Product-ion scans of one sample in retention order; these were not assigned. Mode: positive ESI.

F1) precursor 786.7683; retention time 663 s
726.4895|100
716.5627|17
615.3612|19
609.5089|16
601.4260|16
588.3671|19
535.2562|16
515.9210|18
514.9498|18
512.9291|16
491.4173|16
461.3236|17
456.3063|16
430.9194|19
400.2350|28
365.1825|21
347.1714|24
346.1682|44
328.1504|36
325.3121|21
321.0486|18
319.1770|19
318.1713|60
313.2831|40
300.1533|44
290.1714|18
277.1369|18
272.1670|17
255.1515|18
243.1606|17
235.0966|18
228.1233|17
227.9550|17
226.9595|31
189.0948|24
101.0957|19

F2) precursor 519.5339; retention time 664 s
517.7896|32
517.5233|30
517.3689|82
517.2191|48
516.3419|31
516.3011|44
516.1068|36
490.3332|32
485.3103|40
479.2804|32
477.3159|33
473.3098|32
461.4339|38
461.3543|48
456.3406|35
455.3232|94
453.2643|30
442.3093|32
441.3032|55
421.2177|37
392.0184|34
356.0388|38
335.0046|36
295.1147|32
294.1131|32
284.8615|38
284.3043|30
277.1736|33
270.3166|100
226.9482|34
207.1369|41
195.0676|37
107.9687|38

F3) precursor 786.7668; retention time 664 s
784.5015|32
757.5272|35
728.5344|27
727.5182|30
726.4898|47
726.1304|30
697.3881|30
674.3883|33
667.4766|30
666.4799|36
650.7824|30
614.3542|100
554.3356|37
551.3442|32
516.9252|29
458.2596|29
403.3581|29
368.3906|30
364.1702|41
346.1644|94
328.1565|27
318.1996|28
318.1693|75
300.1623|98
291.0943|28
274.1527|31
256.1720|29
255.1403|27
243.9459|34
228.1655|29
226.9524|90
226.0816|27
198.0972|27
185.0971|30
159.9695|30
155.0727|34

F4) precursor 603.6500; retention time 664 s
601.8627|48
601.5435|84
601.3422|49
601.2264|49
600.4241|59
600.3403|45
570.8648|47
565.4299|47
559.4514|47
551.4563|45
535.4545|55
520.5868|47
519.3573|47
490.3095|100
464.3062|52
459.3122|53
455.3296|47
438.5055|47
430.9223|46
415.2526|61
411.2807|62
403.1223|54
402.8148|47
402.2360|48
377.1973|55
320.8563|52
282.3083|48
265.9620|61
228.0333|63
226.9488|74
207.0644|77
177.1262|46
173.0742|52
161.0686|48
151.0432|51
122.0935|44

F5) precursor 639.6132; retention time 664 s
637.5007|70
637.2751|60
593.9113|78
583.4695|65
571.3870|70
570.3105|88
569.3223|72
559.4608|70
553.4906|60
508.1641|67
495.2226|90
486.3980|65
486.2839|77
469.9278|58
467.8499|65
465.3143|88
465.2370|65
464.9624|70
430.9140|67
421.2422|65
375.1925|87
348.1650|77
347.1856|80
342.8579|62
312.2930|75
311.2963|90
284.2741|58
283.2612|100
282.2782|92
274.1345|75
231.0931|77
228.9657|72
167.1448|77
167.1088|65
151.1288|88
91.0515|60

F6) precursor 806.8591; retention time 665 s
793.5489|21
669.4102|23
639.4009|13
611.3732|24
597.3588|29
583.3420|25
570.3356|17
569.3312|40
555.3209|21
513.2706|12
498.3168|15
497.3096|85
485.2330|29
471.2130|18
467.3681|12
461.3602|20
458.1968|12
457.2033|12
429.1740|13
423.2805|17
415.1527|20
413.1741|13
401.1508|12
391.2787|12
385.1865|100
377.2667|16
373.1119|28
337.2729|14
314.2722|15
313.2733|22
301.0906|71
263.2382|18
226.9527|17
199.0598|17
185.0411|33
184.0338|13

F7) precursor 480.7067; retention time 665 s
478.7318|21
478.3226|16
477.2745|15
465.3100|17
461.2801|14
441.2961|100
393.2090|17
345.9189|18
345.0092|21
332.1810|19
312.0750|15
299.3535|14
289.1828|14
285.1067|16
275.1581|14
268.3085|17
258.2781|16
255.2938|19
243.9401|16
227.2018|17
226.9740|20
226.9488|28
215.0983|20
209.0456|18
156.9465|21
150.0252|15
149.0238|33
141.1601|17
141.1270|19
128.1489|15
127.1486|34

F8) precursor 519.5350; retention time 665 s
517.4260|38
517.3746|100
517.2806|57
517.2389|40
516.7077|36
509.2766|38
508.6662|40
503.3044|38
488.5193|40
485.2862|44
463.4145|45
455.3146|70
453.1539|37
442.2930|37
441.3035|36
435.1908|35
425.8362|36
409.4384|46
408.2797|37
408.2403|55
407.2456|100
385.2481|45
383.0137|40
363.9282|42
353.2246|35
331.8400|35
298.3524|38
296.1227|60
295.1152|57
271.3181|36
270.3101|58
267.1331|57
251.0483|50
158.9619|38
129.9888|42

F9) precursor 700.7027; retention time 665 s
698.3652|13
697.4186|25
669.9726|13
669.4161|18
655.5890|15
641.4816|14
640.4446|26
599.2614|14
588.3430|19
567.0060|14
566.8810|22
528.3331|22
498.8989|50
472.2539|13
460.3273|14
430.9156|61
429.9436|13
362.9311|36
347.1594|15
321.1805|15
320.1537|78
307.2640|13
303.1629|14
302.1392|24
292.1520|21
274.1432|23
272.0956|16
259.1580|15
256.1319|19
245.0662|14
229.1191|15
227.9531|17
226.9510|100
223.0907|14
158.9658|33
113.0616|16

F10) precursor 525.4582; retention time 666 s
523.6020|68
522.5995|100
455.3101|6
355.2431|4
271.3162|4
252.8819|5

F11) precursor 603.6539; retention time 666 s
601.8652|54
601.4555|64
601.4185|59
601.3675|100
586.5008|38
573.2438|46
569.7288|46
549.3367|40
520.5773|66
501.9261|46
498.9084|50
488.7701|49
458.2933|36
441.3053|45
433.2670|42
431.3805|46
422.9424|40
412.3018|47
401.9320|99
397.3503|37
362.9285|60
310.3093|37
265.9749|39
245.1129|36
228.9535|43
226.9469|50
215.0894|49
184.8913|40
173.0793|38
172.0783|40
165.0139|37
162.0725|43
161.0559|38
158.9694|48
129.9888|39
122.1021|48

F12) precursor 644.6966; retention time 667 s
642.9222|68
641.9328|40
641.5317|40
641.4750|41
641.4233|100
640.9366|69
573.9228|40
573.3986|40
557.1779|46
531.1328|39
517.3751|44
489.4016|50
448.2982|67
439.2327|39
419.3760|43
419.3108|39
404.3116|89
388.2737|75
374.8824|46
327.1399|43
318.2370|61
311.3007|39
292.1835|40
284.2675|42
283.2588|60
252.8715|44
252.1202|45
237.1502|43
231.0860|45
216.0817|44
214.2605|41
173.0761|41
158.9596|39
152.0323|52
150.1268|43
135.0025|42

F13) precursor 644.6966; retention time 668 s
642.9175|43
642.4402|65
642.4053|69
641.5388|67
641.4215|69
625.4979|72
613.3876|42
597.3506|47
585.4960|42
576.3701|43
517.3447|42
488.3362|50
474.2989|46
473.0933|42
420.2848|42
418.2859|62
401.9627|60
398.3326|48
392.2801|42
362.9256|97
318.2438|98
304.2253|60
292.2275|49
248.1676|59
226.9478|100
224.1309|42
194.1062|43
184.8849|49
183.0471|50
180.0638|80
166.0422|56
163.0763|42
155.0767|45
137.1319|51
133.0574|42
107.0439|50

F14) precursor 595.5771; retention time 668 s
593.4230|47
593.3763|97
592.8610|67
592.4101|47
563.3799|47
562.8983|55
556.4966|50
538.3097|54
529.4005|55
525.2783|100
524.8234|47
511.5441|47
509.3145|54
503.3153|47
442.8544|51
399.2583|47
395.8783|75
391.8979|61
362.9250|61
337.3045|66
337.1584|55
333.8020|71
329.7792|57
315.1139|53
313.2800|65
300.2785|46
295.7789|50
284.2959|56
276.1295|51
268.2972|53
253.0687|51
229.1932|61
226.9539|81
184.1039|59
158.9711|55
127.0402|74

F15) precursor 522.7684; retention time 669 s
520.5809|39
520.3697|100
519.4254|22
519.3652|100
512.3740|16
508.4825|16
477.3514|23
457.3005|16
455.3167|70
447.0071|15
446.9062|15
442.3061|21
431.3425|16
407.2403|22
406.9413|17
353.1978|21
323.1295|16
301.2111|17
298.3518|17
284.2130|21
281.1721|17
271.3139|18
270.3208|57
270.1360|18
252.8742|17
243.1291|20
218.1344|14
182.1282|16
177.0542|23
171.0642|17
151.8680|17
151.1259|17
149.0248|16
123.0999|18
122.0931|15

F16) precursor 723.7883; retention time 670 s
722.1075|45
721.5164|100
721.4180|31
720.5250|31
719.8089|54
686.4289|39
685.4362|58
682.3307|44
670.9651|33
657.3743|48
655.4457|33
570.3880|31
515.9246|31
486.3747|33
430.9046|59
418.2857|54
403.1891|37
398.1353|30
397.2267|37
394.2219|37
320.1491|56
311.3014|38
303.1479|49
291.1952|29
275.1493|38
274.1864|32
274.1507|35
259.1511|35
247.2071|39
246.1446|32
226.9587|31
217.1071|32
205.0826|37
189.0863|29
153.0644|45
145.0752|33

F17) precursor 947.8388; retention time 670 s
945.7369|10
943.7303|12
814.5446|8
813.5704|16
812.7264|8
812.5511|34
811.5571|58
795.5367|7
793.5384|10
777.5730|8
683.4303|12
682.4247|35
681.4198|100
679.3455|8
677.1122|7
654.4012|9
621.4034|8
611.3976|7
555.3123|8
539.3184|7
537.2955|14
509.5855|9
497.3096|22
438.4983|7
425.1699|13
383.2310|8
379.1754|7
360.1153|8
305.1883|10
281.0620|9
261.1696|9
227.1962|9
226.9535|8
203.0904|7
175.0900|7
107.9664|8

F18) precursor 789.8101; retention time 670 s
787.5831|100
787.5175|88
786.5944|59
786.5203|72
730.5159|39
706.5216|42
678.4368|59
677.4205|55
619.5101|50
609.5126|44
593.5785|52
593.5073|64
565.3290|49
555.8931|39
539.3176|56
538.3160|45
537.2981|80
497.3214|83
435.3228|41
391.2141|42
388.2250|38
372.1723|38
353.2693|39
352.8987|42
338.2783|47
313.2915|41
297.2531|38
291.1580|41
279.2324|50
272.1542|43
265.9729|41
235.1328|40
226.9491|39
217.1511|41
145.0561|43
109.1023|40

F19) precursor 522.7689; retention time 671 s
521.2090|26
520.5823|30
520.4598|25
520.3773|59
520.3221|30
519.3672|80
504.3169|24
490.4505|27
485.7997|33
485.2912|33
482.4682|27
456.3193|25
455.3108|40
409.7997|27
407.2220|28
406.0144|23
390.2738|27
363.1761|24
357.1798|24
333.1524|26
328.8412|27
320.0858|25
270.3144|100
265.9792|26
264.2331|26
252.8826|23
243.9424|27
236.9913|28
230.0289|26
227.1921|24
200.9491|25
184.8984|29
179.0692|27
139.0424|26
130.9498|23

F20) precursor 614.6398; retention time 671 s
612.4821|37
612.4158|36
611.2945|28
610.8982|32
585.2182|36
582.4107|30
579.3704|29
571.2765|39
566.5866|37
548.0396|32
503.3183|82
502.3189|100
481.8740|32
481.2446|28
473.1129|27
471.3235|28
469.2093|41
449.1590|29
446.2511|30
442.2785|34
391.3752|40
390.1961|55
373.1860|27
365.1923|30
340.0295|28
310.3050|35
270.9867|35
269.2340|35
229.1275|32
217.0981|27
204.1120|33
175.0688|28
142.9382|40
138.9580|33
124.9968|31
107.0833|34

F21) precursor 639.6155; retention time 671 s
639.6194|25
637.5105|100
637.4256|35
637.2852|30
608.3682|25
593.5020|24
585.3000|22
570.3224|22
569.3135|52
551.2722|22
513.2883|21
440.5229|23
425.2974|20
423.7641|31
390.2699|25
351.2409|21
351.2148|25
350.1879|22
312.3085|22
294.1409|26
284.2730|21
283.2667|81
276.1236|36
255.2389|24
235.0869|22
232.9745|22
207.0761|30
204.1432|40
186.0858|27
158.9661|22
150.0954|22
135.0016|23
129.0623|27
122.0645|24
111.0436|21
102.0540|20

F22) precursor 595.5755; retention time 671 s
593.4008|49
592.6678|30
592.5911|38
592.5142|75
576.4847|61
575.5141|53
554.4862|28
550.5483|29
526.2894|39
525.2827|100
501.7242|33
497.2775|29
492.5546|35
456.8555|28
390.9541|29
362.9236|78
337.3053|32
337.2708|69
331.1739|35
327.1332|30
314.2774|64
313.2799|43
312.0880|44
310.3225|35
282.3141|31
263.1281|29
257.0986|31
245.2337|39
226.9509|73
213.0772|34
200.0954|28
199.1003|28
184.1017|30
177.1600|36
142.9382|34
97.0986|34

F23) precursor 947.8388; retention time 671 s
944.7269|13
943.7299|20
901.4867|10
882.6606|9
813.5513|12
812.5600|31
811.8072|9
811.5534|86
796.5457|13
766.5707|9
741.8679|10
733.5403|9
682.4226|21
681.4185|100
676.8581|9
634.8716|13
605.2791|15
556.3270|10
539.2993|10
537.3105|15
519.4009|11
498.3251|11
497.3114|18
430.9113|10
414.3516|9
387.1670|10
385.2705|10
362.1606|16
325.0493|10
268.9668|9
227.0481|9
226.9517|14
200.9514|10
163.0005|9
158.9690|14
135.0224|10

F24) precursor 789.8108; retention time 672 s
787.6166|43
787.5610|70
787.4512|50
786.5789|56
786.5017|57
786.0285|50
729.5287|41
726.4796|43
677.4344|56
675.4457|44
566.3035|43
565.3030|73
539.3223|86
538.3110|48
537.2992|91
515.8881|70
497.3090|100
461.2956|57
430.8919|58
373.2129|47
362.9294|44
354.8897|46
346.1918|64
337.2810|42
323.2260|50
318.1239|43
289.1988|42
279.0773|69
267.0804|50
236.1008|47
227.1081|47
226.9560|66
207.0961|55
153.1308|44
123.1020|42
109.0981|40

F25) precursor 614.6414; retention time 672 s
612.5396|20
612.4360|27
611.9088|22
611.5858|30
611.4339|30
611.3539|20
604.5404|23
582.3953|21
573.4985|20
560.8659|20
541.4954|19
503.3195|27
502.3742|18
502.3097|100
468.3081|21
459.6979|24
453.3721|23
447.8962|19
447.2849|23
428.2414|19
391.1929|22
390.1905|75
379.9226|20
375.9116|22
372.1809|36
349.2184|18
317.1234|24
311.3112|27
283.3057|20
283.2671|24
260.2406|20
255.0573|20
185.8847|20
159.9687|22
130.1562|18
122.0932|22

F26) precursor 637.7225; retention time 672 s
635.9216|21
635.4394|25
634.4070|28
622.6722|20
607.8225|18
591.3140|19
570.5101|18
569.3078|76
566.9088|21
553.4175|21
499.9556|23
498.8955|24
430.9143|44
405.2923|19
392.8322|19
362.9259|59
351.2046|25
339.3505|23
327.1938|19
310.3255|19
302.9809|18
294.9619|18
294.1346|19
287.0908|21
283.2605|50
269.1062|21
266.1410|22
265.9593|30
234.1204|23
232.9741|18
226.9526|100
204.1445|25
167.1465|19
159.9712|18
158.9633|86
113.0569|20

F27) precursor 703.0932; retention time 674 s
701.4998|36
700.4709|12
700.4237|11
699.5405|9
699.4839|14
682.4603|11
674.4378|9
670.9751|9
670.5114|10
669.9664|15
669.4639|16
648.4493|9
640.4459|9
637.4144|9
633.5439|8
622.9564|9
589.3764|8
569.4695|18
566.8942|24
499.9053|9
498.8980|19
456.8408|10
430.9178|100
426.2581|9
395.8674|8
376.1747|9
362.9373|21
310.2104|9
274.1385|15
271.0752|12
261.1084|15
226.9524|48
221.9653|10
177.1256|8
158.9637|38
136.1415|15

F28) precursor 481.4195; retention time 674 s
479.2614|17
478.7520|25
462.5486|19
449.3278|23
446.2794|20
443.3064|14
442.2951|100
441.3009|71
439.2794|17
434.3392|19
419.1812|17
411.7233|28
411.2995|16
357.1949|23
295.3350|17
294.1463|18
287.0037|25
278.0910|22
260.9316|22
257.0955|19
254.2878|17
243.9487|23
243.2810|22
229.1035|19
213.2428|22
188.1489|16
151.0231|22
141.1620|21
127.0607|23
112.0439|20
68.9293|18

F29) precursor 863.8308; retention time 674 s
861.5378|15
860.8840|13
860.5396|14
859.5446|16
817.5583|11
797.5643|25
796.7024|12
796.5634|59
795.5624|100
794.5361|10
610.8983|10
590.8876|10
539.3030|13
525.3536|11
459.0975|9
457.3258|16
444.3190|11
442.2934|16
441.3054|14
433.2535|11
430.9168|11
399.2673|12
398.8500|12
388.8470|11
362.9268|12
358.1507|11
313.2746|9
299.0753|11
294.8599|10
291.9324|10
272.1048|9
265.9630|22
226.9503|10
197.9762|12
163.0056|9
158.9629|19

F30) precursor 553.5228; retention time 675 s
551.6323|6
551.3558|31
550.6337|10
499.2879|9
498.2836|32
497.2803|100
483.3040|6

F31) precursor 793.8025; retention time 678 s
791.6524|11
791.5506|19
790.5532|27
789.5434|29
775.4929|9
764.8362|8
730.5170|9
727.4673|30
721.5615|8
633.5056|10
631.4840|9
610.5112|8
592.4940|10
538.3060|21
537.3044|100
498.3092|35
497.3110|53
469.9291|12
430.9041|12
379.2254|8
362.9288|8
355.2645|9
353.2750|11
320.8692|9
314.2886|8
298.0835|9
280.0818|12
261.1308|8
261.0793|15
251.2083|9
233.0867|9
228.2068|8
226.9540|20
221.2247|12
158.9639|8
137.1299|8

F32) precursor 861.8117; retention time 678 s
860.0865|10
859.5306|36
858.9872|7
858.6082|7
815.5146|9
796.5441|6
795.5459|28
794.5421|60
793.5430|100
787.8198|8
722.9036|6
687.3858|6
619.9205|7
605.4907|7
592.8185|10
558.8329|6
538.3073|6
537.3054|8
506.3517|7
498.3191|10
497.3305|10
465.2481|8
453.8686|7
441.2911|25
439.5065|7
427.2402|10
388.8638|7
362.9295|7
320.8622|7
299.1183|6
294.9349|6
265.9531|6
261.1179|7
241.0608|6
239.2263|8
226.9507|12

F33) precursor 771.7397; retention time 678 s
769.7137|17
769.5574|17
769.0017|18
768.7094|18
634.8715|27
592.5099|44
591.6274|15
591.5013|42
590.6019|15
566.8846|20
537.2634|14
498.9037|34
440.2387|16
433.4106|15
430.9154|44
393.1956|14
362.9277|21
354.2733|19
353.2704|43
336.2208|15
335.2510|18
329.2489|15
314.2796|23
313.2732|16
299.1803|29
243.9454|16
242.9303|24
239.2355|21
226.9519|100
207.2192|20
183.1346|27
158.9670|29
149.0854|14
138.0704|18
122.0923|24
107.0729|14

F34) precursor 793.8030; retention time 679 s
791.8926|12
791.5443|35
790.5436|79
789.5450|26
731.5576|14
730.7883|11
730.5296|12
680.5582|12
678.4193|16
631.4774|13
539.3125|18
538.3104|32
537.2993|100
536.5161|13
498.9199|11
498.3087|29
497.3082|71
492.3862|11
486.9181|14
473.9918|12
457.7379|11
447.3134|11
430.9151|16
420.9422|13
335.2107|11
319.2251|15
313.2785|17
300.9757|11
295.1808|14
275.2478|11
251.2296|13
237.0798|14
227.2068|13
226.9482|29
136.1065|12
134.1083|13

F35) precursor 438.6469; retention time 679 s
436.3521|48
395.2456|44
374.2549|63
372.1562|42
371.1577|72
351.1137|54
350.8565|51
336.3263|40
336.0381|53
331.1758|56
315.1425|39
302.1816|52
301.2109|39
300.9757|48
289.1138|52
273.0570|39
260.1187|43
245.1088|46
242.2868|100
222.2674|42
214.2517|73
203.0613|39
198.9570|52
187.2300|48
186.2322|48
185.8794|49

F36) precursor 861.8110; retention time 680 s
860.2874|10
859.5366|56
858.6075|11
858.1062|9
857.5468|12
815.5176|13
795.5577|15
794.5424|25
793.5432|100
777.4272|9
647.0558|12
602.3853|9
583.8658|9
566.8854|11
558.8842|9
537.9180|10
537.3033|14
528.2984|10
497.3293|10
482.3496|11
455.3190|16
442.3053|21
441.2948|31
430.9145|12
427.2747|13
399.1236|9
362.9258|10
358.2067|9
303.0815|9
283.2639|11
253.8736|11
227.1948|9
226.9491|26
191.1462|9
189.0120|11
158.9615|21

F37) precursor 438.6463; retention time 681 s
436.2612|42
415.6689|44
411.2228|75
398.1707|54
393.1721|51
371.1671|100
361.1617|45
330.7563|53
317.1063|44
315.1488|45
304.9622|59
301.9641|45
300.9776|52
284.3073|51
271.3078|41
243.2809|42
242.8808|44
232.9836|41
215.2581|44
215.0976|41
214.2551|44
201.0789|53
191.1767|62
172.1144|56
129.9908|45
127.0315|51

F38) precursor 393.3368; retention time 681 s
391.1960|92
389.9398|44
311.1116|46
286.9868|58
226.9473|100
225.0230|49
158.9603|75
134.9993|46

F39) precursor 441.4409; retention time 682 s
439.5039|92
439.2258|13
439.1623|11
438.5068|100
438.2829|8
438.2394|28
427.2278|9
412.0622|7
399.2233|5
395.3645|8
371.2128|7
371.1566|13
311.2905|8
304.9864|9
298.0044|8
287.3204|9
287.1383|7
285.1156|8
284.2931|9
276.1102|8
275.1028|8
273.1065|7
270.3123|7
242.2949|8
226.9551|10
217.1039|10
194.9974|11
186.2160|7
172.1183|7
146.1579|10

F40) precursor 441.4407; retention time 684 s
439.7674|10
439.5030|93
439.3370|8
439.2929|9
439.2259|5
438.5012|100
438.2552|20
438.2355|7
438.2273|13
422.1111|8
399.2586|7
383.3516|7
372.1721|8
371.1617|9
330.9626|9
329.1336|7
317.1063|12
311.1784|8
306.9042|9
304.9762|7
302.9677|10
284.3101|7
284.2866|8
282.3241|8
273.0615|9
261.9772|7
239.9286|9
235.1143|8
173.0816|12

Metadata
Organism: Cyanobacteria
Mass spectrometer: maXis
Preparation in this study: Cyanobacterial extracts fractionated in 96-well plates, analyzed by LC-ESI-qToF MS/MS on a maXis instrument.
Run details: method: LC-ESI-qToF MS/MS, maXis
Project: Cyanobacteria
Accession: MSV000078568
